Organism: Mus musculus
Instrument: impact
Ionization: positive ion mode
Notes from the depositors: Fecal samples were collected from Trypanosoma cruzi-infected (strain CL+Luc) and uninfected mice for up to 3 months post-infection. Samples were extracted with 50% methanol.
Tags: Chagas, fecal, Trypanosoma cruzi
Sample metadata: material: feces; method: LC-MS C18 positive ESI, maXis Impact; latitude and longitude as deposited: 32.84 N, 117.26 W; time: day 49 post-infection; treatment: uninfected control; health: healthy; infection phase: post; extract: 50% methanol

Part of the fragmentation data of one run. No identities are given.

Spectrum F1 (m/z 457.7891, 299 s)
145.104 , 6 / 149.101 , 19 / 159.121 , 7 / 161.137 , 7 / 355.265 , 14 / 387.239 , 7 / 389.254 , 100 / 390.255 , 6 / 431.269 , 13 / 447.243 , 12

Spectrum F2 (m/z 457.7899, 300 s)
135.121 , 9 / 147.121 , 9 / 149.101 , 21 / 159.121 , 11 / 355.268 , 24 / 389.254 , 100 / 390.257 , 10 / 429.235 , 9 / 431.268 , 13 / 447.242 , 11

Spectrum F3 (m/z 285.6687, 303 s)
145.107 , 12 / 159.122 , 19 / 187.111 , 15 / 197.112 , 14 / 200.118 , 19 / 206.119 , 44 / 215.124 , 75 / 224.129 , 100 / 233.134 , 36 / 271.127 , 12

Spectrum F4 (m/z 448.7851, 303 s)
133.106 , 12 / 159.121 , 22 / 161.136 , 12 / 355.266 , 48 / 411.224 , 16 / 429.234 , 48 / 430.237 , 17 / 446.238 , 13 / 446.405 , 18 / 447.245 , 100

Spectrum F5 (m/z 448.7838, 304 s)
145.107 , 16 / 147.122 , 25 / 159.121 , 34 / 161.137 , 17 / 355.267 , 44 / 411.220 , 18 / 429.237 , 40 / 445.227 , 32 / 446.237 , 15 / 447.243 , 100

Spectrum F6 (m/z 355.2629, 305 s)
133.106 , 52 / 143.089 , 50 / 145.106 , 100 / 147.122 , 51 / 157.107 , 48 / 159.122 , 76 / 185.137 , 57 / 199.153 , 47 / 245.158 , 39 / 297.188 , 43

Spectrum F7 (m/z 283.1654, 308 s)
147.121 , 17 / 159.122 , 23 / 205.110 , 35 / 206.118 , 38 / 214.116 , 42 / 215.123 , 66 / 223.121 , 44 / 224.129 , 100 / 232.127 , 35 / 233.134 , 26

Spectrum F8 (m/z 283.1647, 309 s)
95.092 , 17 / 145.106 , 18 / 159.122 , 18 / 196.100 , 21 / 206.118 , 42 / 214.116 , 19 / 215.124 , 76 / 223.120 , 21 / 224.128 , 100 / 233.134 , 27

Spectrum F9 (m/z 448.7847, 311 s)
124.081 , 23 / 140.111 , 18 / 159.121 , 18 / 253.193 , 14 / 355.265 , 36 / 411.222 , 15 / 429.233 , 35 / 445.227 , 13 / 446.269 , 15 / 447.244 , 100

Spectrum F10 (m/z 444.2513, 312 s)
122.065 , 15 / 124.080 , 15 / 130.055 , 12 / 138.096 , 100 / 139.099 , 11 / 140.111 , 25 / 207.153 , 18 / 251.179 , 47 / 252.183 , 8 / 444.253 , 16

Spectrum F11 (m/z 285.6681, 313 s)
95.091 , 12 / 159.121 , 19 / 161.137 , 15 / 196.104 , 14 / 200.117 , 15 / 206.118 , 36 / 215.124 , 78 / 224.129 , 100 / 233.133 , 29 / 269.110 , 11

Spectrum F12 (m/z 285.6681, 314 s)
133.105 , 13 / 145.106 , 14 / 159.122 , 19 / 196.099 , 14 / 197.113 , 14 / 200.118 , 14 / 206.119 , 37 / 215.124 , 78 / 224.129 , 100 / 233.134 , 35

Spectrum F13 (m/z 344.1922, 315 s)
139.027 , 12 / 147.086 , 7 / 155.150 , 16 / 187.042 , 15 / 222.189 , 46 / 223.173 , 7 / 239.150 , 100 / 240.158 , 9 / 240.198 , 14 / 344.194 , 13

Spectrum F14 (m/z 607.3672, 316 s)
467.248 , 5 / 469.259 , 2 / 485.259 , 13 / 487.272 , 4 / 535.348 , 20 / 536.350 , 5 / 565.216 , 3 / 567.228 , 2 / 583.226 , 3 / 607.367 , 100

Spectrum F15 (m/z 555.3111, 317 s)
85.034 , 12 / 119.091 , 7 / 122.032 , 9 / 130.055 , 22 / 133.106 , 8 / 144.106 , 15 / 189.168 , 16 / 333.210 , 11 / 553.295 , 8 / 555.311 , 100

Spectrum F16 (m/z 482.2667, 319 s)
158.102 , 7 / 162.117 , 7 / 176.111 , 23 / 188.148 , 8 / 289.194 , 17 / 317.182 , 26 / 335.192 , 100 / 336.194 , 15 / 353.203 , 63 / 354.207 , 11

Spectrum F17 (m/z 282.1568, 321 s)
133.107 , 9 / 149.102 , 27 / 171.078 , 10 / 186.100 , 11 / 195.106 , 20 / 205.111 , 25 / 208.115 , 10 / 214.115 , 45 / 223.121 , 100 / 232.126 , 42

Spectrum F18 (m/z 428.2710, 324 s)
85.033 , 31 / 147.121 , 12 / 159.123 , 12 / 213.167 , 11 / 287.225 , 20 / 325.242 , 11 / 355.266 , 100 / 356.270 , 22 / 373.278 , 17 / 411.223 , 16

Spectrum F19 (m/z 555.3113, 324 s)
85.034 , 20 / 122.032 , 6 / 130.092 , 11 / 144.106 , 9 / 164.042 , 6 / 183.069 , 6 / 189.168 , 8 / 274.114 , 7 / 333.210 , 22 / 555.312 , 100

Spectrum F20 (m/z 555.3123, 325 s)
85.034 , 22 / 122.032 , 8 / 130.091 , 15 / 144.107 , 14 / 183.070 , 7 / 189.168 , 9 / 203.184 , 6 / 274.114 , 8 / 333.209 , 21 / 555.313 , 100

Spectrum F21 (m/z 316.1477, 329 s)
124.081 , 19 / 134.102 , 9 / 178.059 , 9 / 180.107 , 100 / 181.109 , 13 / 196.068 , 9 / 204.036 , 13 / 222.047 , 30 / 240.059 , 38 / 258.068 , 16

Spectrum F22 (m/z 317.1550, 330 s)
124.081 , 14 / 138.097 , 11 / 180.106 , 100 / 181.109 , 10 / 206.053 , 11 / 222.048 , 18 / 224.063 , 13 / 240.058 , 26 / 242.074 , 12 / 258.070 , 11

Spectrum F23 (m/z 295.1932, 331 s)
123.049 , 100 / 131.079 , 12 / 153.073 , 9 / 154.079 , 23 / 163.079 , 10 / 166.092 , 16 / 174.095 , 27 / 180.106 , 14 / 203.116 , 27 / 232.140 , 9

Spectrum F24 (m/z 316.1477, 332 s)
124.080 , 14 / 138.097 , 8 / 180.106 , 100 / 181.111 , 9 / 196.069 , 9 / 204.038 , 10 / 222.048 , 25 / 240.058 , 39 / 242.073 , 11 / 258.069 , 15

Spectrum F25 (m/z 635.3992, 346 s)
536.238 , 1 / 563.378 , 18 / 564.383 , 6 / 565.385 , 1 / 635.400 , 100

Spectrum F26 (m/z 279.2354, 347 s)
93.076 , 37 / 95.092 , 49 / 107.090 , 41 / 121.106 , 41 / 135.122 , 35 / 147.122 , 40 / 170.082 , 39 / 184.098 , 57 / 225.137 , 100 / 271.125 , 36

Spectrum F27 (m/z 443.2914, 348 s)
85.034 , 13 / 109.105 , 2 / 135.122 , 2 / 144.106 , 5 / 147.122 , 2 / 149.100 , 2 / 153.104 , 5 / 235.109 , 5 / 425.277 , 3 / 443.291 , 100

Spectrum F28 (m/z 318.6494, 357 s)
133.106 , 16 / 145.104 , 18 / 159.122 , 16 / 202.020 , 16 / 220.033 , 15 / 238.041 , 27 / 246.012 , 26 / 256.052 , 25 / 264.023 , 59 / 282.031 , 100

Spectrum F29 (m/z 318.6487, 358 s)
107.090 , 12 / 202.022 , 16 / 210.047 , 16 / 220.031 , 16 / 222.010 , 23 / 238.043 , 27 / 246.011 , 25 / 256.054 , 20 / 264.023 , 55 / 282.032 , 100

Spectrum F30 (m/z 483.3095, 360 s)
149.101 , 19 / 189.132 , 8 / 333.241 , 8 / 335.191 , 23 / 336.196 , 6 / 353.203 , 15 / 354.205 , 5 / 478.216 , 5 / 481.289 , 7 / 483.310 , 100

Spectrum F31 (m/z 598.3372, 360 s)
146.064 , 17 / 162.059 , 100 / 163.063 , 9 / 190.054 , 54 / 191.056 , 6 / 208.065 , 79 / 209.067 , 14 / 337.255 , 7 / 355.266 , 67 / 356.270 , 21

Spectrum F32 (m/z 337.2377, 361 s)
81.075 , 10 / 93.076 , 7 / 135.119 , 6 / 180.105 , 6 / 201.169 , 8 / 238.047 , 7 / 282.030 , 17 / 335.156 , 7 / 335.223 , 36 / 337.238 , 100

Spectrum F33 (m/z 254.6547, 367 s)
81.076 , 48 / 93.076 , 77 / 95.092 , 59 / 105.075 , 60 / 107.090 , 80 / 109.106 , 58 / 143.061 , 43 / 170.083 , 67 / 217.078 , 61 / 225.137 , 100

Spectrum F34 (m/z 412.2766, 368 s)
133.107 , 15 / 135.122 , 20 / 147.122 , 22 / 149.137 , 14 / 161.137 , 14 / 215.185 , 16 / 247.173 , 17 / 355.267 , 14 / 357.282 , 100 / 358.285 , 27

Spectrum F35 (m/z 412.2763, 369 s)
135.122 , 22 / 147.121 , 21 / 149.138 , 16 / 161.137 , 20 / 175.153 , 17 / 215.183 , 18 / 247.173 , 16 / 355.267 , 19 / 357.282 , 100 / 358.286 , 25

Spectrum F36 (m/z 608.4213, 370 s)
357.282 , 100 / 358.285 , 25 / 410.261 , 18 / 411.268 , 10 / 429.233 , 12 / 431.250 , 11 / 447.244 , 49 / 448.247 , 11 / 449.259 , 28 / 465.255 , 12

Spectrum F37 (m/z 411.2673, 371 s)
121.107 , 17 / 135.122 , 20 / 147.122 , 21 / 161.138 , 23 / 243.214 , 21 / 247.174 , 23 / 337.256 , 19 / 355.266 , 32 / 357.282 , 100 / 358.285 , 23

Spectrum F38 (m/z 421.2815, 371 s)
105.075 , 12 / 121.106 , 11 / 147.123 , 9 / 149.101 , 100 / 149.135 , 9 / 151.080 , 9 / 159.120 , 10 / 161.138 , 12 / 189.131 , 13 / 357.283 , 17

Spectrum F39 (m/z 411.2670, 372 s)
107.090 , 18 / 135.121 , 22 / 147.121 , 24 / 149.137 , 19 / 161.136 , 23 / 215.183 , 18 / 337.257 , 19 / 355.267 , 26 / 357.281 , 100 / 358.285 , 28

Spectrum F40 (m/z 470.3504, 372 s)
85.035 , 32 / 121.105 , 11 / 135.121 , 16 / 144.107 , 15 / 147.121 , 8 / 277.221 , 38 / 379.250 , 10 / 447.242 , 17 / 449.261 , 9 / 470.351 , 100

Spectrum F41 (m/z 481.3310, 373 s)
149.101 , 3 / 191.109 , 2 / 306.283 , 4 / 313.217 , 3 / 341.212 , 3 / 397.274 , 10 / 398.279 , 2 / 437.265 , 3 / 450.268 , 2 / 481.331 , 100

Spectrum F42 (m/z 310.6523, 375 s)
123.049 , 25 / 202.022 , 20 / 204.036 , 16 / 220.033 , 23 / 222.049 , 17 / 230.016 , 27 / 238.042 , 32 / 240.057 , 24 / 248.026 , 47 / 266.037 , 100

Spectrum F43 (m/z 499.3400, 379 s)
333.244 , 5 / 334.244 , 2 / 433.282 , 2 / 461.291 , 8 / 461.795 , 4 / 479.318 , 2 / 480.315 , 2 / 497.321 , 47 / 497.805 , 12 / 499.340 , 100

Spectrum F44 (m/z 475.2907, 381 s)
149.101 , 42 / 184.077 , 23 / 337.276 , 49 / 413.234 , 26 / 431.250 , 49 / 447.243 , 27 / 449.261 , 62 / 467.269 , 22 / 473.325 , 50 / 475.291 , 100

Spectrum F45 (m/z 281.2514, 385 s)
104.112 , 51 / 112.996 , 22 / 125.005 , 34 / 131.007 , 30 / 136.936 , 19 / 149.018 , 20 / 154.947 , 30 / 172.957 , 25 / 180.961 , 29 / 184.078 , 100

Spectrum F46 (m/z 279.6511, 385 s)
86.102 , 20 / 104.112 , 55 / 112.996 , 23 / 125.005 , 25 / 131.006 , 21 / 154.946 , 25 / 180.962 , 28 / 184.077 , 100 / 198.971 , 22 / 216.983 , 20

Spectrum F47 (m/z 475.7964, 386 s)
104.112 , 33 / 184.077 , 100 / 280.153 , 56 / 337.210 , 32 / 337.274 , 33 / 413.237 , 42 / 431.247 , 77 / 447.243 , 49 / 449.258 , 74 / 467.270 , 30

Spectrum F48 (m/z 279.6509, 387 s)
104.113 , 50 / 112.997 , 25 / 125.005 , 18 / 131.007 , 18 / 136.936 , 25 / 154.945 , 25 / 180.962 , 24 / 184.077 , 100 / 198.972 , 26 / 228.982 , 23

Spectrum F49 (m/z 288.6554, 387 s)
104.112 , 7 / 125.004 , 10 / 135.120 , 8 / 184.077 , 17 / 209.087 , 5 / 214.944 , 5 / 218.062 , 6 / 233.085 , 100 / 234.088 , 24 / 240.103 , 6

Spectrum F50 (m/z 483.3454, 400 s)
104.112 , 1 / 149.101 , 1 / 184.077 , 1 / 189.128 , 1 / 333.236 , 1 / 397.270 , 1 / 423.325 , 1 / 464.284 , 1 / 481.330 , 14 / 483.346 , 100

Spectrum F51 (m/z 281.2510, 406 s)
81.076 , 84 / 83.091 , 51 / 93.075 , 48 / 95.092 , 100 / 105.076 , 44 / 107.091 , 44 / 109.107 , 68 / 121.106 , 50 / 133.105 , 42 / 147.122 , 46

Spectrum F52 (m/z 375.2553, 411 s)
123.048 , 9 / 151.080 , 100 / 152.082 , 10 / 163.079 , 9 / 177.093 , 10 / 191.111 , 26 / 243.095 , 9 / 319.197 , 9 / 337.206 , 37 / 355.217 , 16

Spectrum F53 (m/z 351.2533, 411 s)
98.981 , 99 / 116.990 , 23 / 123.049 , 20 / 135.003 , 15 / 147.122 , 15 / 172.980 , 23 / 190.991 , 47 / 209.000 , 21 / 349.237 , 43 / 351.255 , 100

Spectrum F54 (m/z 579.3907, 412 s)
141.023 , 44 / 241.200 , 22 / 255.215 , 18 / 259.209 , 15 / 367.339 , 100 / 368.343 , 32 / 385.351 , 50 / 386.351 , 19 / 577.361 , 26 / 577.860 , 14

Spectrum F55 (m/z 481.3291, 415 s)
104.112 , 9 / 125.003 , 3 / 149.099 , 3 / 181.027 , 3 / 184.077 , 11 / 187.041 , 11 / 317.247 , 26 / 318.254 , 5 / 479.317 , 3 / 481.330 , 100

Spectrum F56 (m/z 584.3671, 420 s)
131.076 , 12 / 180.105 , 3 / 201.100 , 3 / 299.144 , 7 / 369.354 , 3 / 548.357 , 29 / 548.859 , 18 / 549.360 , 8 / 549.852 , 3 / 584.367 , 100

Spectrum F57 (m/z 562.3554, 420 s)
131.075 , 12 / 189.126 , 3 / 201.099 , 4 / 230.122 , 4 / 259.143 , 3 / 367.340 , 4 / 526.342 , 28 / 526.846 , 16 / 527.346 , 7 / 562.352 , 100

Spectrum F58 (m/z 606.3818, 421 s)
131.075 , 12 / 199.024 , 15 / 217.035 , 4 / 230.122 , 3 / 570.368 , 16 / 570.869 , 13 / 571.379 , 6 / 603.394 , 9 / 604.400 , 3 / 606.379 , 100

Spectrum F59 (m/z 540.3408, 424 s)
117.096 , 2 / 131.076 , 3 / 175.144 , 2 / 181.082 , 1 / 477.271 , 1 / 504.331 , 4 / 504.831 , 6 / 511.336 , 1 / 511.838 , 1 / 540.340 , 100

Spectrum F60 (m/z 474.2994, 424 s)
105.075 , 5 / 131.075 , 6 / 165.093 , 7 / 175.153 , 6 / 194.109 , 6 / 201.101 , 5 / 438.291 , 41 / 438.792 , 20 / 439.293 , 10 / 474.301 , 100

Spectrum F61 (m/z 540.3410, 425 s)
117.097 , 1 / 131.075 , 2 / 175.135 , 2 / 303.144 , 1 / 477.272 , 2 / 504.328 , 5 / 504.828 , 2 / 511.340 , 2 / 535.311 , 2 / 540.339 , 100

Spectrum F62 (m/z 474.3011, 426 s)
95.092 , 5 / 165.094 , 7 / 174.095 , 8 / 201.101 , 7 / 230.124 , 6 / 259.143 , 5 / 438.290 , 35 / 438.793 , 19 / 439.296 , 6 / 474.300 , 100

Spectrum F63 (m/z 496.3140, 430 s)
104.109 , 3 / 117.097 , 3 / 125.008 , 3 / 155.014 , 3 / 184.079 , 3 / 431.248 , 4 / 449.257 , 11 / 467.309 , 6 / 467.809 , 4 / 496.314 , 100

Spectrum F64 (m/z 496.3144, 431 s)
109.108 , 2 / 184.074 , 4 / 310.198 , 2 / 389.214 , 3 / 447.269 , 4 / 449.259 , 5 / 451.280 , 3 / 467.309 , 5 / 467.807 , 3 / 496.314 , 100

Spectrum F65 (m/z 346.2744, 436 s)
109.107 , 2 / 346.275 , 100

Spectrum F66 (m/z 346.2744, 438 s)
151.076 , 5 / 346.274 , 100

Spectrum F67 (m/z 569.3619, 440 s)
103.044 , 2 / 117.097 , 2 / 142.944 , 1 / 165.096 , 2 / 175.137 , 2 / 477.274 , 1 / 533.351 , 2 / 540.361 , 3 / 540.863 , 2 / 569.361 , 100

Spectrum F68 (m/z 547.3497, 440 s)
104.112 , 2 / 117.097 , 2 / 184.078 , 4 / 487.285 , 4 / 488.281 , 2 / 505.323 , 2 / 518.345 , 4 / 518.848 , 2 / 523.331 , 3 / 547.347 , 100

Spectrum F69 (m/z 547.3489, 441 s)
104.111 , 2 / 117.096 , 3 / 175.137 , 3 / 184.077 , 7 / 433.249 , 2 / 487.282 , 5 / 505.322 , 2 / 518.345 , 2 / 523.332 , 2 / 547.348 , 100

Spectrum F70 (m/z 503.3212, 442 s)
131.076 , 11 / 181.078 , 3 / 201.097 , 3 / 461.267 , 4 / 467.312 , 47 / 467.814 , 30 / 468.312 , 10 / 500.382 , 23 / 501.356 , 31 / 503.322 , 100

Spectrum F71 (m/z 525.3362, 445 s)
104.112 , 17 / 125.004 , 6 / 184.077 , 89 / 185.081 , 5 / 258.113 , 5 / 341.305 , 4 / 496.332 , 4 / 496.833 , 4 / 506.360 , 4 / 525.335 , 100

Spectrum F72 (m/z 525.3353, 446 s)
104.112 , 17 / 105.115 , 2 / 125.004 , 4 / 184.077 , 87 / 185.081 , 3 / 341.309 , 5 / 496.333 , 6 / 496.828 , 3 / 506.360 , 4 / 525.336 , 100

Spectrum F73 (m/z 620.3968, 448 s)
103.080 , 4 / 117.096 , 3 / 131.075 , 13 / 321.244 , 4 / 353.205 , 3 / 584.385 , 19 / 584.888 , 14 / 585.388 , 5 / 617.396 , 3 / 620.395 , 100

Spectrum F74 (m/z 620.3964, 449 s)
117.096 , 3 / 131.075 , 5 / 175.138 , 2 / 189.117 , 1 / 539.998 , 2 / 584.386 , 7 / 584.887 , 3 / 585.389 , 3 / 591.400 , 1 / 620.396 , 100

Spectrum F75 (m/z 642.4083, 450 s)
117.097 , 4 / 131.077 , 3 / 165.096 , 5 / 175.138 , 2 / 469.368 , 7 / 470.367 , 2 / 606.390 , 3 / 606.891 , 2 / 613.912 , 3 / 642.408 , 100

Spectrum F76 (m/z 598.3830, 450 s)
103.080 , 2 / 117.096 , 3 / 131.076 , 4 / 133.093 , 1 / 175.136 , 3 / 562.369 , 8 / 562.879 , 3 / 563.366 , 1 / 569.385 , 2 / 598.383 , 100

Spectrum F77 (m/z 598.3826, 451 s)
103.044 , 1 / 115.082 , 1 / 117.096 , 3 / 131.074 , 2 / 175.140 , 2 / 361.189 , 2 / 562.374 , 4 / 562.875 , 3 / 569.381 , 2 / 598.382 , 100

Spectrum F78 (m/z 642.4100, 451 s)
117.096 , 4 / 165.097 , 2 / 175.138 , 5 / 391.193 , 2 / 469.367 , 6 / 565.329 , 2 / 606.395 , 4 / 613.406 , 2 / 613.912 , 2 / 642.409 , 100

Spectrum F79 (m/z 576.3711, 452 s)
99.086 , 2 / 103.082 , 1 / 117.094 , 3 / 131.076 , 2 / 233.176 , 1 / 317.161 , 1 / 540.358 , 8 / 540.868 , 3 / 547.366 , 2 / 576.369 , 100

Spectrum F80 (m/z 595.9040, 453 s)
103.044 , 45 / 117.096 , 100 / 175.137 , 98 / 233.177 , 39 / 361.188 , 60 / 477.271 , 53 / 535.313 , 47 / 562.373 , 60 / 569.372 , 83 / 569.888 , 55

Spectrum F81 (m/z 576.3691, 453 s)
87.050 , 1 / 103.045 , 2 / 117.096 , 2 / 175.136 , 3 / 317.163 , 1 / 375.200 , 1 / 540.363 , 4 / 540.863 , 1 / 547.366 , 2 / 576.368 , 100

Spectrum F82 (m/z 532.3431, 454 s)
131.074 , 4 / 142.945 , 2 / 175.135 , 2 / 201.102 , 2 / 230.120 , 3 / 496.331 , 42 / 496.837 , 23 / 497.336 , 6 / 497.840 , 3 / 532.342 , 100

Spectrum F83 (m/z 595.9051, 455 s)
103.044 , 95 / 117.096 , 89 / 131.076 , 44 / 175.137 , 100 / 361.185 , 69 / 419.220 , 41 / 477.270 , 44 / 535.310 , 72 / 569.381 , 45 / 592.896 , 48

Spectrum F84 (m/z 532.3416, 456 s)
117.097 , 3 / 131.078 , 6 / 133.105 , 2 / 157.108 , 2 / 201.099 , 3 / 496.330 , 41 / 496.833 , 25 / 497.331 , 6 / 530.362 , 3 / 532.343 , 100

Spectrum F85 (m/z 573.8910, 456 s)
103.043 , 84 / 117.096 , 81 / 175.134 , 79 / 276.069 , 100 / 317.163 , 69 / 375.200 , 81 / 433.239 , 61 / 547.369 , 93 / 547.866 , 55 / 549.322 , 66

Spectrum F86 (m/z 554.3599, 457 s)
115.079 , 1 / 117.095 , 3 / 175.134 , 2 / 389.219 , 2 / 447.257 , 2 / 448.265 , 1 / 525.356 , 4 / 525.855 , 3 / 551.344 , 1 / 554.355 , 100

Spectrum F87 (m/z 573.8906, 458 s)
117.096 , 68 / 133.090 , 41 / 175.136 , 100 / 255.163 , 45 / 317.168 , 36 / 375.199 , 59 / 491.278 , 41 / 540.369 , 56 / 547.369 , 60 / 547.866 , 50

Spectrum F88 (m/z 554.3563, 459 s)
117.098 , 3 / 175.135 , 2 / 331.178 , 2 / 389.218 , 2 / 447.257 , 2 / 505.298 , 2 / 505.336 , 2 / 525.358 , 4 / 525.854 , 5 / 554.357 , 100

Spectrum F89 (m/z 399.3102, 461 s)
105.075 , 5 / 107.091 , 5 / 119.093 , 4 / 121.107 , 4 / 147.123 , 5 / 149.137 , 7 / 201.171 , 7 / 203.183 , 4 / 337.209 , 11 / 399.310 , 100

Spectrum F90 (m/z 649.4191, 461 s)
117.098 , 7 / 131.075 , 10 / 157.106 , 2 / 335.259 , 18 / 336.265 , 5 / 613.407 , 18 / 613.910 , 8 / 614.405 , 4 / 647.446 , 3 / 649.416 , 100

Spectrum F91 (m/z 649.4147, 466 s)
103.044 , 2 / 117.096 , 4 / 175.136 , 3 / 186.129 , 2 / 335.258 , 3 / 471.381 , 2 / 620.407 , 2 / 620.915 , 2 / 637.378 , 2 / 649.415 , 100

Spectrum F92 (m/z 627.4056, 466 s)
117.096 , 5 / 175.137 , 2 / 186.128 , 1 / 313.197 , 1 / 361.184 , 1 / 419.230 , 1 / 477.266 , 2 / 535.308 , 1 / 598.399 , 2 / 627.401 , 100

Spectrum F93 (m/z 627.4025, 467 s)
103.044 , 1 / 117.095 , 2 / 175.137 , 2 / 233.178 , 2 / 361.186 , 2 / 419.227 , 2 / 535.310 , 1 / 593.348 , 2 / 598.398 , 3 / 627.402 , 100

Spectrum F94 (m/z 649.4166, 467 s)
103.046 , 2 / 117.096 , 4 / 175.139 , 4 / 335.259 , 4 / 471.383 , 6 / 472.381 , 2 / 620.413 , 2 / 637.380 , 2 / 647.413 , 3 / 649.415 , 100

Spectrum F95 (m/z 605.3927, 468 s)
87.049 , 2 / 103.044 , 2 / 117.095 , 3 / 165.095 , 8 / 175.137 , 2 / 375.199 , 2 / 433.243 , 2 / 576.386 , 2 / 576.890 , 2 / 605.389 , 100

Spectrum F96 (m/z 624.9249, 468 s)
103.045 , 33 / 117.096 , 78 / 175.136 , 44 / 419.223 , 33 / 477.266 , 30 / 535.309 , 37 / 593.349 , 32 / 598.398 , 39 / 621.416 , 30 / 622.031 , 100

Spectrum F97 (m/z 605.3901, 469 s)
117.097 , 3 / 165.096 , 5 / 175.139 , 2 / 313.203 , 1 / 375.201 , 2 / 433.243 , 2 / 549.329 , 2 / 576.388 , 2 / 576.894 , 2 / 605.391 , 100

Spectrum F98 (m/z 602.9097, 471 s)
117.097 , 71 / 157.126 , 51 / 233.179 , 52 / 375.201 , 60 / 491.287 , 42 / 576.391 , 100 / 576.887 , 84 / 599.405 , 69 / 599.909 , 45 / 601.388 , 47

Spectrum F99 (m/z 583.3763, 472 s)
117.097 , 2 / 233.180 , 1 / 313.197 , 2 / 389.223 , 2 / 447.255 , 3 / 554.372 , 4 / 554.877 , 3 / 555.373 , 2 / 563.340 , 2 / 583.376 , 100

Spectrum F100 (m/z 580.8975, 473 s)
117.096 , 61 / 175.137 , 49 / 331.211 , 25 / 389.220 , 47 / 447.263 , 29 / 554.371 , 100 / 554.871 , 58 / 555.387 , 35 / 563.330 , 27 / 577.393 , 26
